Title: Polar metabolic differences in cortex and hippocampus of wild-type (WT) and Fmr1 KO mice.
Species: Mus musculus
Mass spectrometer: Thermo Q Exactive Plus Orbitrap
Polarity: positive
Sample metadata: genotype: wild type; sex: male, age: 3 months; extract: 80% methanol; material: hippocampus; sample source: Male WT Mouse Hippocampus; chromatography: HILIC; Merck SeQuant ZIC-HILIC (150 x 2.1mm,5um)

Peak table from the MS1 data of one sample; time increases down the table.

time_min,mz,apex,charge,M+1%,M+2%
15.37,133.086,4.2e4,-,-,-
15.37,112.076,3.6e4,-,-,-
15.39,989.056,1.2e5,-,-,-
15.39,255.232,5.7e4,-,-,-
15.39,218.211,5.2e4,-,-,-
15.39,212.164,4.4e4,-,-,-
15.39,154.123,3.5e4,-,-,-
15.41,693.687,5.5e4,-,-,-
15.41,987.583,4.8e4,-,-,-
15.44,933.663,2.4e5,-,-,-
15.44,840.497,9.8e4,-,-,-
15.44,105.074,6.0e4,-,-,-
15.44,213.094,4.4e4,-,-,-
15.46,884.628,2.2e5,-,-,-
15.46,166.086,6.4e4,-,-,-
15.46,187.096,5.5e4,-,-,-
15.46,102.055,5.2e4,-,-,-
15.46,145.133,4.7e4,-,-,-
15.46,183.101,4.2e4,-,-,-
15.46,140.011,3.8e4,-,-,-
15.46,169.086,3.5e4,-,-,-
15.49,934.107,1.4e5,-,-,-
15.49,840.449,6.3e4,-,-,-
15.51,85.077,4.8e4,-,-,-
15.54,988.350,1.5e5,-,-,-
15.59,933.774,3.1e5,-,-,-
15.59,988.995,1.1e5,-,-,-
15.59,932.885,5.2e4,-,-,-
15.61,177.958,4.2e4,-,-,-
15.61,166.123,3.9e4,-,-,-
15.63,119.086,6.7e5,-,-,-
15.63,884.733,3.1e5,-,-,-
15.63,934.164,7.8e4,-,-,-
15.63,118.091,5.1e4,-,-,-
15.63,170.117,4.9e4,-,-,-
15.66,125.107,5.5e4,-,-,-
15.68,884.786,1.8e5,-,-,-
15.71,75.056,5.2e4,-,-,-
15.71,109.076,4.6e4,-,-,-
15.71,136.112,3.6e4,-,-,-
